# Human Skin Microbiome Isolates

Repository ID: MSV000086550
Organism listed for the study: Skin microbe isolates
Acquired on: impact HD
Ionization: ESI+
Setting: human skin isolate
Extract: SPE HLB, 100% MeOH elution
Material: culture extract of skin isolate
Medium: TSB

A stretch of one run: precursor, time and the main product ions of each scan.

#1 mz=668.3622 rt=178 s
m=70.0319 i=7 | m=167.0604 i=7 | m=184.0888 i=12 | m=201.1056 i=9 | m=212.0858 i=52 | m=229.1388 i=100
m=230.1420 i=13 | m=244.1145 i=8 | m=245.0986 i=8 | m=309.1371 i=6 | m=326.1621 i=6 | m=343.1884 i=7
m=440.2454 i=35 | m=441.2479 i=11

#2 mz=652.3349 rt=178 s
m=70.0318 i=14 | m=136.0516 i=23 | m=183.1296 i=31 | m=211.1270 i=45 | m=217.1166 i=11 | m=233.1135 i=16
m=244.1142 i=21 | m=261.1102 i=13 | m=279.1214 i=100 | m=280.1245 i=18 | m=326.1969 i=15 | m=374.1998 i=13
m=427.2489 i=52 | m=652.3340 i=17

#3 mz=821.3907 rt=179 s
m=212.0860 i=7 | m=226.1023 i=6 | m=229.1389 i=16 | m=244.1141 i=14 | m=245.1119 i=6 | m=314.1607 i=8
m=323.1613 i=10 | m=392.1577 i=7 | m=430.2245 i=10 | m=440.2455 i=20 | m=527.2801 i=100 | m=528.2831 i=27
m=686.3975 i=6 | m=821.3893 i=17

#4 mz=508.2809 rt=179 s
m=70.0319 i=25 | m=120.0546 i=26 | m=136.0515 i=83 | m=147.0899 i=18 | m=155.0595 i=39 | m=183.1298 i=36
m=217.1170 i=76 | m=233.1130 i=38 | m=244.1510 i=100 | m=245.1139 i=32 | m=252.1205 i=26 | m=261.1097 i=35
m=337.2143 i=81 | m=365.2108 i=54

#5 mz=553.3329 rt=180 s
m=70.0318 i=5 | m=86.0656 i=3 | m=126.0294 i=4 | m=155.0954 i=4 | m=183.0934 i=4 | m=195.0944 i=4
m=200.1213 i=25 | m=201.1241 i=3 | m=228.1184 i=7 | m=229.1389 i=83 | m=230.1419 i=12 | m=325.1758 i=3
m=326.1975 i=100 | m=327.2003 i=22

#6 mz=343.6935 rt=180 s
m=70.0318 i=55 | m=112.0598 i=28 | m=127.0613 i=13 | m=142.0736 i=11 | m=155.0592 i=21 | m=157.0861 i=18
m=169.0876 i=49 | m=186.1160 i=22 | m=197.0850 i=40 | m=214.1127 i=100 | m=215.1160 i=12 | m=217.1167 i=14
m=229.1388 i=55 | m=311.1719 i=21

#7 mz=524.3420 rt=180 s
m=70.0317 i=30 | m=116.0440 i=43 | m=120.0546 i=48 | m=136.0513 i=78 | m=169.1128 i=100 | m=185.1454 i=23
m=197.1100 i=70 | m=213.1424 i=24 | m=217.1169 i=88 | m=233.1128 i=78 | m=245.1134 i=57 | m=261.1096 i=74
m=263.1252 i=40 | m=408.1848 i=21

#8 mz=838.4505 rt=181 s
m=183.1301 i=12 | m=230.0980 i=31 | m=245.1138 i=12 | m=252.1205 i=13 | m=337.2145 i=61 | m=338.2178 i=11
m=365.2106 i=65 | m=366.2135 i=14 | m=577.2971 i=8 | m=594.3245 i=100 | m=595.3269 i=33 | m=609.3398 i=26
m=610.3422 i=10 | m=838.4495 i=80

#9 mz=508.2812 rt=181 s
m=70.0318 i=6 | m=86.0657 i=3 | m=136.0514 i=21 | m=137.0549 i=2 | m=155.0594 i=2 | m=183.1297 i=5
m=217.1169 i=4 | m=229.1389 i=100 | m=230.1420 i=19 | m=244.1509 i=5 | m=249.1453 i=13 | m=250.1480 i=3
m=337.2145 i=4 | m=365.2106 i=3

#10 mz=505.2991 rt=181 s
m=70.0318 i=11 | m=86.0657 i=5 | m=136.0514 i=35 | m=137.0545 i=3 | m=155.0590 i=3 | m=183.1298 i=7
m=217.1170 i=2 | m=229.1388 i=100 | m=230.1420 i=15 | m=244.1511 i=3 | m=249.1453 i=14 | m=250.1483 i=3
m=337.2147 i=3

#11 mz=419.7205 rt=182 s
m=70.0320 i=32 | m=133.0358 i=12 | m=155.0594 i=61 | m=183.1298 i=44 | m=213.0701 i=23 | m=217.1171 i=35
m=230.0978 i=100 | m=231.1005 i=11 | m=240.1554 i=14 | m=245.1138 i=27 | m=252.1201 i=27 | m=337.2145 i=48
m=365.2106 i=22 | m=399.1964 i=22

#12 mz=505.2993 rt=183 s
m=70.0318 i=13 | m=86.0656 i=6 | m=136.0516 i=37 | m=137.0546 i=4 | m=183.1293 i=8 | m=217.1164 i=2
m=229.1387 i=100 | m=230.1423 i=15 | m=244.1510 i=2 | m=249.1452 i=13 | m=250.1488 i=3

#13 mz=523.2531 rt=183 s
m=70.0316 i=32 | m=116.0438 i=37 | m=120.0547 i=56 | m=136.0514 i=100 | m=217.1171 i=100 | m=218.1195 i=14
m=233.1128 i=87 | m=234.1160 i=14 | m=245.1134 i=61 | m=261.1098 i=75 | m=263.1255 i=62 | m=360.1833 i=18
m=408.1861 i=19 | m=523.2519 i=18

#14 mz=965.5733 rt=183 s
m=183.1295 i=6 | m=211.1273 i=9 | m=215.1225 i=5 | m=308.1866 i=9 | m=421.2757 i=5 | m=522.3271 i=5
m=638.3510 i=7 | m=650.3870 i=10 | m=733.4268 i=8 | m=751.4372 i=32 | m=752.4402 i=12 | m=852.4864 i=14
m=853.4905 i=6 | m=965.5723 i=100

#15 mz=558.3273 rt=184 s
m=70.0319 i=9 | m=126.0295 i=5 | m=166.0653 i=2 | m=167.0970 i=3 | m=171.1287 i=8 | m=195.0943 i=6
m=199.1261 i=4 | m=263.1259 i=100 | m=264.1291 i=19 | m=360.1837 i=95 | m=361.1866 i=27 | m=362.1890 i=3

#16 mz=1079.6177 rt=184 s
m=308.1866 i=15 | m=409.2391 i=11 | m=537.3018 i=10 | m=620.3402 i=7 | m=636.3712 i=6 | m=638.3514 i=29
m=639.3540 i=9 | m=764.4327 i=8 | m=852.4868 i=100 | m=853.4902 i=41 | m=854.4917 i=13 | m=865.4827 i=28
m=866.4794 i=15 | m=1079.6152 i=71

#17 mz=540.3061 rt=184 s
m=70.0319 i=21 | m=136.0516 i=10 | m=155.0954 i=10 | m=169.1127 i=22 | m=197.1100 i=10 | m=200.1215 i=52
m=201.1065 i=11 | m=215.1221 i=100 | m=216.1254 i=13 | m=226.1383 i=10 | m=263.1257 i=58 | m=308.1859 i=11
m=409.2363 i=11 | m=537.3000 i=11

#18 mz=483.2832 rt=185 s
m=70.0317 i=14 | m=86.0660 i=6 | m=169.1131 i=5 | m=183.1300 i=19 | m=211.1274 i=19 | m=215.1222 i=100
m=216.1255 i=12 | m=294.1697 i=5 | m=308.1862 i=15 | m=312.1817 i=5 | m=316.1758 i=5 | m=391.2276 i=7
m=409.2387 i=9 | m=440.2457 i=4

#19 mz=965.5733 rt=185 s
m=183.1296 i=7 | m=211.1272 i=11 | m=215.1225 i=6 | m=308.1864 i=9 | m=421.2761 i=5 | m=522.3260 i=5
m=638.3514 i=7 | m=650.3873 i=11 | m=733.4249 i=8 | m=751.4375 i=34 | m=752.4400 i=14 | m=852.4873 i=15
m=853.4906 i=6 | m=965.5720 i=100

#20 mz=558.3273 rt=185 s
m=70.0317 i=8 | m=98.0311 i=2 | m=126.0297 i=5 | m=166.0651 i=2 | m=167.0970 i=3 | m=171.1287 i=8
m=195.0943 i=5 | m=199.1260 i=4 | m=206.1001 i=2 | m=263.1258 i=100 | m=264.1292 i=18 | m=360.1837 i=91
m=361.1869 i=25 | m=362.1894 i=3

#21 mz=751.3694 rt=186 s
m=136.0515 i=16 | m=166.0652 i=27 | m=169.1129 i=22 | m=197.1103 i=27 | m=209.0750 i=14 | m=233.1130 i=30
m=261.1100 i=50 | m=263.1257 i=81 | m=326.1618 i=58 | m=360.1838 i=30 | m=461.2358 i=20 | m=489.2315 i=100
m=490.2346 i=30 | m=751.3691 i=87

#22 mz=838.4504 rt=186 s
m=183.1302 i=10 | m=230.0983 i=25 | m=245.1142 i=9 | m=252.1208 i=10 | m=337.2146 i=42 | m=338.2178 i=8
m=365.2110 i=50 | m=366.2135 i=9 | m=577.2984 i=7 | m=581.3446 i=7 | m=594.3248 i=69 | m=595.3267 i=22
m=609.3405 i=16 | m=838.4504 i=100

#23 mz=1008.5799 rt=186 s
m=226.1026 i=14 | m=230.0976 i=15 | m=339.1942 i=15 | m=438.2657 i=12 | m=468.2422 i=23 | m=567.3127 i=36
m=568.3163 i=11 | m=581.3283 i=18 | m=652.4036 i=12 | m=680.3995 i=73 | m=681.4030 i=25 | m=779.4695 i=100
m=780.4733 i=42 | m=1008.5784 i=71

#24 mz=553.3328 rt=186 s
m=70.0319 i=12 | m=126.0296 i=9 | m=155.0957 i=5 | m=171.1288 i=7 | m=183.0935 i=5 | m=195.0946 i=9
m=200.1216 i=26 | m=228.1188 i=6 | m=229.1390 i=85 | m=230.1422 i=11 | m=263.1259 i=94 | m=326.1977 i=100
m=327.2005 i=20 | m=360.1837 i=86

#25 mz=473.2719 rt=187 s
m=70.0319 i=19 | m=120.0547 i=9 | m=183.1297 i=6 | m=217.1170 i=35 | m=218.1203 i=6 | m=229.1390 i=100
m=230.1421 i=15 | m=245.1138 i=8 | m=376.2157 i=4

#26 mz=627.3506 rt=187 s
m=70.0319 i=6 | m=127.0614 i=6 | m=155.0595 i=26 | m=217.1171 i=23 | m=229.1392 i=89 | m=230.1423 i=13
m=245.1139 i=19 | m=286.1646 i=40 | m=287.1678 i=7 | m=337.2150 i=9 | m=383.2221 i=100 | m=384.2255 i=25
m=530.2957 i=9 | m=627.3498 i=20

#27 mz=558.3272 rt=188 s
m=70.0319 i=7 | m=126.0293 i=5 | m=167.0973 i=2 | m=171.1287 i=8 | m=195.0947 i=5 | m=199.1261 i=5
m=206.0999 i=15 | m=229.1388 i=8 | m=263.1258 i=97 | m=264.1292 i=19 | m=305.1746 i=2 | m=360.1837 i=100
m=361.1869 i=26 | m=362.1897 i=3

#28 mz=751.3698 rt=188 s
m=136.0516 i=23 | m=166.0654 i=29 | m=169.1128 i=30 | m=197.1102 i=34 | m=233.1125 i=36 | m=261.1106 i=55
m=263.1260 i=94 | m=326.1619 i=67 | m=344.1728 i=50 | m=360.1840 i=38 | m=489.2314 i=100 | m=490.2350 i=29
m=588.3011 i=23 | m=751.3692 i=76

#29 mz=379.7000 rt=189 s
m=70.0318 i=31 | m=72.0478 i=20 | m=118.0597 i=21 | m=120.0546 i=18 | m=143.0944 i=27 | m=171.0923 i=23
m=183.0931 i=17 | m=199.0897 i=33 | m=217.1168 i=100 | m=227.0869 i=45 | m=229.1023 i=22 | m=245.1133 i=53
m=268.1522 i=28 | m=344.1732 i=27

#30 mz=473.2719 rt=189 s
m=70.0318 i=23 | m=86.0655 i=8 | m=116.0438 i=5 | m=120.0546 i=22 | m=183.1297 i=23 | m=199.0676 i=6
m=211.1268 i=9 | m=217.1168 i=40 | m=218.1210 i=6 | m=229.1389 i=100 | m=230.1422 i=17 | m=245.1134 i=14
m=263.1255 i=24 | m=376.2160 i=7

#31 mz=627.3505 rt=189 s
m=155.0592 i=45 | m=183.1296 i=22 | m=217.1165 i=65 | m=218.1204 i=30 | m=229.1386 i=100 | m=245.1134 i=40
m=246.1170 i=20 | m=263.1254 i=23 | m=286.1648 i=36 | m=337.2140 i=26 | m=360.1836 i=21 | m=383.2216 i=90
m=384.2245 i=21 | m=627.3496 i=33

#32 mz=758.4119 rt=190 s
m=199.0897 i=10 | m=217.1169 i=19 | m=227.0867 i=29 | m=229.1024 i=7 | m=245.1129 i=14 | m=247.1148 i=5
m=268.1525 i=10 | m=326.1617 i=4 | m=344.1729 i=100 | m=345.1759 i=18 | m=491.2468 i=7 | m=588.3019 i=30
m=589.3047 i=11 | m=758.4117 i=7

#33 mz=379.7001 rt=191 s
m=70.0318 i=49 | m=72.0475 i=20 | m=120.0542 i=28 | m=143.0941 i=33 | m=199.0896 i=38 | m=217.1166 i=100
m=227.0871 i=46 | m=229.1017 i=20 | m=244.1141 i=21 | m=245.1139 i=44 | m=265.1033 i=26 | m=268.1524 i=28
m=344.1731 i=21 | m=378.1917 i=39

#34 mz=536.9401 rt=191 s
m=70.0318 i=24 | m=120.0547 i=16 | m=129.0772 i=28 | m=136.0517 i=16 | m=169.1128 i=29 | m=183.1298 i=15
m=197.1098 i=15 | m=211.1269 i=27 | m=215.1216 i=16 | m=226.1394 i=20 | m=229.1388 i=40 | m=263.1258 i=100
m=264.1287 i=16 | m=389.1782 i=16

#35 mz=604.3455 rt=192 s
m=110.0439 i=14 | m=116.0441 i=14 | m=166.0400 i=100 | m=183.1298 i=62 | m=211.1270 i=65 | m=229.1386 i=21
m=249.1206 i=15 | m=251.1362 i=23 | m=261.1201 i=21 | m=277.1176 i=14 | m=279.1324 i=71 | m=326.1973 i=28
m=376.1903 i=24 | m=489.2776 i=18

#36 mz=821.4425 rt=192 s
m=169.1126 i=72 | m=206.1004 i=37 | m=215.1223 i=100 | m=229.1381 i=50 | m=244.1145 i=41 | m=263.1256 i=40
m=272.1480 i=42 | m=338.1258 i=40 | m=360.1828 i=41 | m=409.2025 i=50 | m=437.1988 i=96 | m=550.2845 i=37
m=559.2740 i=43 | m=607.3093 i=28

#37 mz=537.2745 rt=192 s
m=70.0317 i=18 | m=129.0774 i=12 | m=169.1124 i=16 | m=183.1298 i=39 | m=197.1100 i=11 | m=211.1270 i=83
m=212.1292 i=10 | m=215.1220 i=100 | m=226.1385 i=10 | m=229.1390 i=67 | m=263.1256 i=47 | m=310.2014 i=15
m=324.2180 i=15 | m=328.2128 i=12

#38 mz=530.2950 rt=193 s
m=70.0318 i=13 | m=120.0548 i=10 | m=127.0614 i=38 | m=155.0595 i=51 | m=156.0626 i=6 | m=181.0300 i=3
m=183.1300 i=7 | m=217.1160 i=6 | m=229.1389 i=100 | m=230.1421 i=14 | m=245.1140 i=3 | m=274.1422 i=4
m=284.1268 i=8 | m=302.1383 i=5

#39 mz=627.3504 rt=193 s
m=70.0318 i=9 | m=155.0596 i=28 | m=183.1296 i=9 | m=217.1167 i=27 | m=229.1391 i=100 | m=230.1425 i=15
m=245.1140 i=18 | m=286.1644 i=41 | m=326.1975 i=10 | m=337.2142 i=13 | m=383.2219 i=95 | m=384.2247 i=24
m=530.2956 i=9 | m=627.3500 i=31

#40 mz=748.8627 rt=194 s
m=196.0426 i=17 | m=215.1224 i=54 | m=217.1166 i=15 | m=226.1032 i=12 | m=229.1384 i=25 | m=244.1145 i=20
m=263.1256 i=100 | m=264.1292 i=16 | m=277.0724 i=20 | m=340.1542 i=13 | m=453.2416 i=17 | m=638.3530 i=12
m=653.3626 i=16 | m=746.3948 i=14

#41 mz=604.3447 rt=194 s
m=70.0320 i=23 | m=120.0547 i=16 | m=136.0515 i=27 | m=166.0405 i=53 | m=183.1297 i=63 | m=211.1270 i=58
m=217.1171 i=17 | m=229.1391 i=100 | m=245.1010 i=29 | m=249.1208 i=21 | m=249.1445 i=16 | m=277.1172 i=16
m=279.1325 i=37 | m=326.1985 i=18

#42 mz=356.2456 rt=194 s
m=70.0323 i=3 | m=72.0481 i=3 | m=86.0655 i=7 | m=98.0678 i=20 | m=154.1369 i=100 | m=155.0956 i=3
m=155.1403 i=14 | m=197.1464 i=30 | m=198.1488 i=3 | m=211.1635 i=26 | m=212.1677 i=3 | m=239.1610 i=5
m=243.1558 i=58 | m=244.1588 i=6

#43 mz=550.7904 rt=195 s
m=70.0318 i=9 | m=136.0515 i=18 | m=155.0595 i=12 | m=183.1296 i=15 | m=213.0701 i=13 | m=217.1168 i=12
m=230.0979 i=100 | m=231.1006 i=13 | m=235.1289 i=17 | m=245.1141 i=11 | m=252.1205 i=11 | m=263.1258 i=9
m=337.2146 i=34 | m=365.2104 i=25

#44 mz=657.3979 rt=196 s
m=70.0320 i=3 | m=169.1129 i=4 | m=171.1285 i=8 | m=195.0945 i=4 | m=197.1102 i=6 | m=199.1258 i=14
m=229.1391 i=8 | m=263.1259 i=49 | m=264.1295 i=8 | m=298.2014 i=2 | m=360.1838 i=100 | m=361.1865 i=24
m=362.1893 i=3 | m=459.2546 i=5

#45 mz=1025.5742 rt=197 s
m=245.1000 i=6 | m=342.1726 i=9 | m=373.1644 i=5 | m=455.2618 i=12 | m=583.3235 i=35 | m=584.3253 i=12
m=653.4038 i=8 | m=682.3942 i=8 | m=781.4642 i=41 | m=782.4657 i=19 | m=827.4342 i=100 | m=828.4360 i=47
m=829.4372 i=13 | m=1025.5723 i=49

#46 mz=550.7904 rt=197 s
m=136.0513 i=20 | m=155.0593 i=14 | m=183.1297 i=23 | m=211.1269 i=12 | m=213.0696 i=15 | m=217.1169 i=13
m=230.0979 i=100 | m=231.1008 i=13 | m=235.1286 i=19 | m=245.1134 i=12 | m=252.1206 i=12 | m=337.2145 i=38
m=365.2101 i=26 | m=439.2865 i=17

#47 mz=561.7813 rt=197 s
m=70.0319 i=29 | m=120.0547 i=19 | m=136.0514 i=100 | m=217.1167 i=62 | m=229.1385 i=34 | m=230.0976 i=25
m=235.1286 i=73 | m=245.1130 i=29 | m=263.1258 i=73 | m=264.1288 i=20 | m=360.1825 i=50 | m=361.1862 i=46
m=430.7125 i=21 | m=461.2321 i=22

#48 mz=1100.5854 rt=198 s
m=230.0977 i=15 | m=245.1138 i=8 | m=263.1256 i=8 | m=337.2148 i=26 | m=365.2104 i=44 | m=366.2142 i=9
m=594.3243 i=100 | m=595.3240 i=34 | m=596.3232 i=8 | m=609.3400 i=14 | m=838.4507 i=30 | m=839.4495 i=15
m=871.4778 i=16 | m=1100.5858 i=71

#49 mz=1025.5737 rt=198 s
m=342.1730 i=13 | m=455.2618 i=18 | m=554.3315 i=10 | m=583.3234 i=42 | m=584.3214 i=16 | m=653.4018 i=9
m=682.3941 i=43 | m=683.3975 i=16 | m=781.4635 i=37 | m=782.4652 i=20 | m=827.4341 i=95 | m=828.4325 i=50
m=829.4362 i=17 | m=1025.5725 i=100

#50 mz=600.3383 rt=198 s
m=70.0317 i=16 | m=120.0547 i=34 | m=183.1300 i=9 | m=197.1102 i=100 | m=198.1136 i=14 | m=217.1172 i=11
m=225.1073 i=81 | m=226.1102 i=12 | m=229.1391 i=84 | m=230.1421 i=12 | m=344.1874 i=10 | m=372.1843 i=50
m=373.1869 i=12 | m=600.3382 i=20

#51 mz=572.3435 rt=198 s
m=70.0321 i=21 | m=120.0545 i=18 | m=169.1126 i=54 | m=183.1299 i=15 | m=197.1100 i=42 | m=211.1264 i=19
m=217.1171 i=34 | m=229.1388 i=15 | m=245.1140 i=27 | m=263.1252 i=35 | m=279.1579 i=20 | m=376.2162 i=38
m=473.2718 i=100 | m=474.2755 i=35

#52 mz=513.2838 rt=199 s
m=70.0317 i=39 | m=116.0440 i=28 | m=120.0545 i=19 | m=171.1289 i=19 | m=199.0891 i=18 | m=217.1168 i=16
m=227.0866 i=22 | m=229.1391 i=30 | m=245.1003 i=63 | m=255.1209 i=15 | m=283.1168 i=100 | m=342.1734 i=25
m=344.1724 i=18 | m=455.2616 i=27

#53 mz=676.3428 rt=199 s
m=70.0320 i=10 | m=104.0249 i=7 | m=120.0544 i=10 | m=166.0648 i=11 | m=209.0741 i=7 | m=213.1059 i=11
m=217.1171 i=10 | m=226.1394 i=14 | m=229.1393 i=7 | m=245.1135 i=7 | m=263.1257 i=100 | m=264.1290 i=16
m=376.1620 i=14 | m=676.3417 i=9

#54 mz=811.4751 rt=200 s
m=155.0593 i=5 | m=169.1127 i=5 | m=197.1095 i=5 | m=254.1360 i=12 | m=263.1257 i=20 | m=325.2137 i=12
m=353.2101 i=21 | m=354.2130 i=4 | m=360.1838 i=100 | m=361.1870 i=22 | m=424.2863 i=14 | m=452.2821 i=19
m=453.2851 i=6 | m=811.4737 i=7

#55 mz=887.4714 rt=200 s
m=183.1296 i=6 | m=211.1274 i=5 | m=233.1130 i=6 | m=261.1103 i=8 | m=337.2146 i=28 | m=365.2107 i=40
m=366.2139 i=9 | m=480.2784 i=50 | m=481.2811 i=13 | m=627.3504 i=9 | m=744.4096 i=5 | m=772.4062 i=13
m=773.4085 i=6 | m=887.4705 i=100

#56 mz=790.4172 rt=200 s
m=120.0550 i=12 | m=155.0593 i=13 | m=217.1171 i=10 | m=229.1389 i=65 | m=233.1131 i=14 | m=244.1142 i=10
m=245.1136 i=10 | m=261.1099 i=21 | m=286.1642 i=26 | m=383.2218 i=100 | m=384.2245 i=21 | m=408.1852 i=10
m=530.2952 i=17 | m=790.4164 i=81

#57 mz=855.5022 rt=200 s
m=197.1099 i=6 | m=263.1259 i=17 | m=296.1856 i=7 | m=298.1652 i=17 | m=360.1837 i=100 | m=361.1867 i=22
m=397.2381 i=33 | m=398.2413 i=7 | m=459.2553 i=5 | m=468.3144 i=7 | m=478.2984 i=6 | m=496.3099 i=36
m=497.3133 i=10 | m=855.5011 i=17

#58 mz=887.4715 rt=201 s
m=183.1301 i=9 | m=211.1273 i=7 | m=233.1126 i=7 | m=252.1202 i=7 | m=261.1096 i=10 | m=337.2144 i=36
m=365.2106 i=48 | m=366.2134 i=9 | m=383.2219 i=8 | m=480.2782 i=51 | m=481.2811 i=13 | m=627.3506 i=11
m=772.4064 i=13 | m=887.4708 i=100

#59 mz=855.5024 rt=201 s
m=197.1104 i=6 | m=263.1257 i=18 | m=296.1850 i=7 | m=298.1650 i=16 | m=360.1837 i=100 | m=361.1869 i=21
m=369.2420 i=6 | m=397.2382 i=33 | m=398.2410 i=8 | m=468.3138 i=6 | m=478.2992 i=6 | m=496.3101 i=33
m=497.3128 i=9 | m=855.5010 i=15

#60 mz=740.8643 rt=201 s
m=70.0319 i=7 | m=166.0652 i=10 | m=209.0745 i=5 | m=217.1170 i=19 | m=226.1395 i=15 | m=229.1383 i=5
m=233.0802 i=7 | m=245.1130 i=8 | m=263.1256 i=100 | m=264.1288 i=15 | m=326.1620 i=5 | m=544.3108 i=5
m=714.3837 i=12 | m=715.3862 i=5

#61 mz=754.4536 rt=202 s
m=169.1131 i=10 | m=197.1109 i=24 | m=229.1384 i=9 | m=244.1149 i=4 | m=263.1260 i=28 | m=264.1287 i=4
m=296.1859 i=35 | m=297.1892 i=7 | m=360.1837 i=100 | m=361.1873 i=23 | m=367.2618 i=6 | m=395.2591 i=12
m=492.3151 i=4 | m=754.4611 i=40

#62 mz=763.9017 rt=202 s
m=147.0538 i=14 | m=217.1172 i=6 | m=227.0869 i=6 | m=229.1390 i=6 | m=244.1145 i=100 | m=245.1168 i=18
m=263.1255 i=7 | m=326.1963 i=7 | m=337.2138 i=8 | m=360.1831 i=5 | m=365.2108 i=9 | m=609.3394 i=6
m=656.3249 i=15 | m=657.3279 i=5

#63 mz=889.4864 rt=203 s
m=217.1170 i=9 | m=229.1391 i=26 | m=245.1142 i=10 | m=263.1259 i=8 | m=286.1646 i=11 | m=360.1842 i=8
m=365.2103 i=5 | m=383.2221 i=100 | m=384.2252 i=21 | m=399.1969 i=6 | m=627.3506 i=38 | m=628.3533 i=14
m=887.4712 i=7 | m=889.4861 i=25

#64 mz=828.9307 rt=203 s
m=226.1026 i=17 | m=244.1146 i=24 | m=341.1732 i=100 | m=342.1758 i=21 | m=434.1979 i=20 | m=436.2507 i=7
m=473.2720 i=8 | m=526.2669 i=11 | m=531.2545 i=7 | m=616.3462 i=7 | m=644.3408 i=11 | m=645.3437 i=10
m=673.3393 i=23 | m=674.3420 i=11

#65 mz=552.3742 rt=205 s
m=70.0318 i=9 | m=86.0656 i=6 | m=126.0298 i=2 | m=183.1297 i=38 | m=184.1329 i=5 | m=211.1269 i=49
m=212.1301 i=8 | m=229.1389 i=100 | m=230.1421 i=15 | m=306.2065 i=4 | m=324.2184 i=10 | m=342.2292 i=5
m=439.2862 i=3 | m=552.3735 i=10

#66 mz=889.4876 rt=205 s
m=217.1170 i=9 | m=229.1392 i=28 | m=235.1290 i=4 | m=245.1141 i=10 | m=263.1260 i=9 | m=286.1647 i=11
m=360.1840 i=8 | m=383.2221 i=100 | m=384.2251 i=21 | m=399.1967 i=6 | m=530.2958 i=5 | m=627.3506 i=36
m=628.3534 i=14 | m=889.4858 i=22

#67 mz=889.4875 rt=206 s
m=217.1170 i=10 | m=229.1392 i=29 | m=235.1291 i=4 | m=245.1138 i=10 | m=263.1260 i=9 | m=286.1643 i=12
m=360.1836 i=8 | m=383.2223 i=100 | m=384.2253 i=21 | m=399.1968 i=6 | m=530.2953 i=5 | m=627.3505 i=35
m=628.3539 i=13 | m=889.4866 i=19

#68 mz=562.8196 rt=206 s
m=70.0318 i=33 | m=171.1286 i=90 | m=199.0900 i=57 | m=199.1263 i=41 | m=217.1174 i=27 | m=227.0867 i=82
m=229.1026 i=28 | m=229.1397 i=29 | m=245.1089 i=45 | m=342.1725 i=58 | m=344.1725 i=100 | m=455.2613 i=75
m=456.2638 i=25 | m=472.2888 i=34

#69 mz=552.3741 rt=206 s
m=70.0317 i=16 | m=86.0657 i=10 | m=116.0443 i=5 | m=120.0547 i=7 | m=169.1130 i=5 | m=183.1295 i=45
m=211.1274 i=55 | m=212.1306 i=9 | m=215.1223 i=5 | m=229.1388 i=100 | m=230.1414 i=20 | m=244.1147 i=6
m=324.2193 i=11 | m=552.3716 i=8

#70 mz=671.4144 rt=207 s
m=120.0548 i=6 | m=126.0295 i=4 | m=171.1284 i=4 | m=195.0943 i=5 | m=217.1169 i=10 | m=245.1135 i=13
m=279.1581 i=10 | m=342.1728 i=5 | m=360.1839 i=9 | m=376.2158 i=21 | m=377.2191 i=5 | m=473.2721 i=100
m=474.2755 i=32 | m=475.2782 i=5

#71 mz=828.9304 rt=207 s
m=226.1025 i=16 | m=244.1148 i=25 | m=341.1729 i=100 | m=342.1758 i=19 | m=395.2227 i=6 | m=406.2032 i=7
m=434.1984 i=20 | m=526.2667 i=11 | m=531.2529 i=8 | m=616.3447 i=7 | m=644.3402 i=12 | m=645.3442 i=9
m=673.3385 i=23 | m=674.3417 i=9

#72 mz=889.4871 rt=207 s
m=155.0594 i=6 | m=217.1166 i=12 | m=229.1386 i=35 | m=244.1131 i=6 | m=245.1142 i=14 | m=263.1263 i=12
m=286.1648 i=13 | m=360.1834 i=8 | m=383.2216 i=100 | m=384.2250 i=20 | m=627.3502 i=32 | m=628.3535 i=11
m=887.4708 i=6 | m=889.4844 i=19

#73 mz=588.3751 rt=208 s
m=70.0319 i=14 | m=86.0661 i=15 | m=120.0552 i=11 | m=183.1300 i=62 | m=211.1267 i=70 | m=217.1168 i=34
m=229.1391 i=9 | m=245.1142 i=40 | m=263.1259 i=100 | m=264.1293 i=17 | m=324.2176 i=19 | m=358.2039 i=18
m=586.3599 i=13 | m=588.3739 i=9

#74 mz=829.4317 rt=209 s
m=226.1026 i=17 | m=244.1141 i=28 | m=341.1731 i=100 | m=342.1758 i=19 | m=395.2221 i=6 | m=406.2012 i=9
m=434.1985 i=18 | m=436.2506 i=7 | m=526.2671 i=11 | m=531.2535 i=7 | m=644.3396 i=10 | m=645.3430 i=10
m=673.3392 i=23 | m=674.3426 i=10

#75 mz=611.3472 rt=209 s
m=70.0316 i=16 | m=169.1123 i=14 | m=174.0460 i=22 | m=197.1095 i=21 | m=229.1387 i=26 | m=245.0990 i=100
m=259.1422 i=34 | m=287.1382 i=30 | m=296.1837 i=22 | m=342.1718 i=15 | m=455.2603 i=14 | m=583.3231 i=19
m=608.3032 i=14 | m=608.3393 i=15

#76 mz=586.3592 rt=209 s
m=70.0315 i=12 | m=86.0658 i=6 | m=183.1297 i=37 | m=211.1269 i=50 | m=212.1300 i=7 | m=227.1014 i=5
m=255.0982 i=10 | m=263.1256 i=100 | m=264.1292 i=17 | m=283.0950 i=8 | m=324.2178 i=11 | m=360.1831 i=6
m=376.2159 i=6 | m=586.3589 i=12

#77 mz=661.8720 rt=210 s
m=70.0319 i=23 | m=86.0656 i=23 | m=116.0441 i=19 | m=183.1291 i=32 | m=211.1271 i=19 | m=217.1157 i=23
m=229.1389 i=100 | m=230.0990 i=18 | m=244.1143 i=39 | m=245.0999 i=98 | m=246.1018 i=18 | m=263.1254 i=41
m=360.1841 i=51 | m=583.3251 i=21

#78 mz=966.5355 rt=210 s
m=169.1130 i=2 | m=263.1260 i=14 | m=360.1837 i=100 | m=361.1867 i=22 | m=362.1898 i=3 | m=381.2062 i=5
m=409.2025 i=15 | m=410.2054 i=3 | m=459.2561 i=3 | m=480.2784 i=4 | m=508.2743 i=20 | m=509.2767 i=5
m=607.3447 i=9 | m=608.3481 i=3

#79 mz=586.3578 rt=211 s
m=70.0320 i=18 | m=86.0652 i=8 | m=155.0594 i=8 | m=183.1293 i=36 | m=211.1267 i=53 | m=229.1379 i=12
m=255.1000 i=7 | m=263.1256 i=100 | m=264.1282 i=20 | m=310.0726 i=8 | m=324.2182 i=8 | m=360.1836 i=21
m=376.2169 i=7 | m=586.3573 i=7

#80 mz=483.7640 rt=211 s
m=70.0316 i=27 | m=140.0465 i=18 | m=169.1125 i=60 | m=197.1100 i=52 | m=263.1256 i=100 | m=264.1280 i=18
m=296.1853 i=57 | m=310.1292 i=19 | m=360.1837 i=75 | m=361.1865 i=20 | m=381.2055 i=22 | m=393.2423 i=15
m=395.2590 i=54 | m=409.2017 i=31

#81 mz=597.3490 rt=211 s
m=116.0442 i=49 | m=142.0992 i=42 | m=199.0892 i=35 | m=227.0869 i=75 | m=244.1148 i=61 | m=342.1725 i=64
m=344.1730 i=93 | m=360.1836 i=34 | m=397.2379 i=34 | m=427.2644 i=26 | m=455.2615 i=60 | m=496.3101 i=50
m=583.3224 i=100 | m=584.3266 i=37

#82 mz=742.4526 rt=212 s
m=155.0594 i=49 | m=183.1298 i=79 | m=211.1271 i=100 | m=231.1550 i=33 | m=284.1273 i=25 | m=302.1391 i=24
m=324.2187 i=45 | m=399.1963 i=29 | m=441.3025 i=92 | m=442.3057 i=26 | m=484.2885 i=28 | m=512.2841 i=30
m=625.3704 i=34 | m=742.4515 i=42

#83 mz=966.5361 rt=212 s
m=169.1125 i=2 | m=263.1259 i=13 | m=360.1836 i=100 | m=361.1867 i=21 | m=362.1898 i=3 | m=381.2066 i=4
m=409.2028 i=14 | m=410.2061 i=3 | m=459.2562 i=3 | m=480.2784 i=5 | m=508.2737 i=20 | m=509.2767 i=5
m=607.3442 i=8 | m=608.3472 i=3

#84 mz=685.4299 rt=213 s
m=86.0657 i=29 | m=183.1295 i=75 | m=185.1457 i=41 | m=211.1268 i=100 | m=213.1422 i=19 | m=217.1167 i=31
m=231.1545 i=61 | m=245.1134 i=49 | m=324.2183 i=35 | m=342.1732 i=23 | m=441.3023 i=50 | m=455.2603 i=20
m=510.7997 i=25 | m=685.4288 i=23

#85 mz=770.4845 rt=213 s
m=171.1286 i=4 | m=197.1104 i=3 | m=199.1261 i=8 | m=217.1170 i=3 | m=245.1142 i=6 | m=279.1580 i=4
m=342.1723 i=4 | m=360.1837 i=4 | m=376.2161 i=12 | m=473.2721 i=100 | m=474.2752 i=29 | m=475.2783 i=4
m=572.3438 i=5 | m=770.4832 i=4

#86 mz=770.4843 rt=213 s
m=171.1287 i=4 | m=197.1100 i=3 | m=199.1261 i=9 | m=217.1171 i=4 | m=245.1138 i=7 | m=279.1582 i=5
m=342.1724 i=4 | m=360.1840 i=5 | m=376.2161 i=15 | m=473.2720 i=100 | m=474.2755 i=29 | m=475.2785 i=5
m=572.3433 i=5 | m=770.4824 i=4

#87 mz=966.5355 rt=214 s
m=211.1276 i=3 | m=229.1386 i=5 | m=263.1261 i=14 | m=360.1841 i=100 | m=361.1870 i=23 | m=381.2064 i=5
m=409.2029 i=14 | m=410.2057 i=3 | m=459.2540 i=3 | m=480.2780 i=4 | m=508.2748 i=19 | m=509.2773 i=5
m=607.3442 i=7 | m=608.3488 i=3

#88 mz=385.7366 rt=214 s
m=70.0319 i=31 | m=86.0656 i=18 | m=120.0547 i=82 | m=132.0772 i=20 | m=169.1123 i=19 | m=171.1284 i=65
m=184.1190 i=15 | m=195.0945 i=18 | m=197.1112 i=34 | m=199.1257 i=100 | m=217.1167 i=27 | m=296.1865 i=21
m=298.2015 i=33 | m=342.1734 i=24

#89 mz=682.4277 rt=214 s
m=70.0316 i=6 | m=86.0657 i=13 | m=183.1295 i=10 | m=185.1455 i=7 | m=211.1275 i=13 | m=213.0694 i=6
m=229.1396 i=11 | m=230.0978 i=100 | m=231.1002 i=11 | m=231.1548 i=9 | m=355.1782 i=15 | m=360.1840 i=5
m=441.3021 i=7 | m=510.8003 i=6

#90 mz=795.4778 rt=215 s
m=86.0657 i=32 | m=183.1298 i=28 | m=199.0898 i=25 | m=211.1271 i=41 | m=227.0868 i=23 | m=231.1545 i=70
m=280.1534 i=41 | m=326.1611 i=32 | m=393.2422 i=32 | m=439.2497 i=27 | m=441.3024 i=47 | m=680.3931 i=28
m=680.8956 i=23 | m=795.4764 i=100

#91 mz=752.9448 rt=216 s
m=126.0288 i=2 | m=195.0944 i=2 | m=197.1101 i=2 | m=211.1270 i=3 | m=263.1256 i=30 | m=264.1285 i=5
m=360.1836 i=100 | m=361.1864 i=24 | m=362.1885 i=3 | m=429.2640 i=2 | m=459.2548 i=3 | m=638.3503 i=4
m=751.4385 i=6
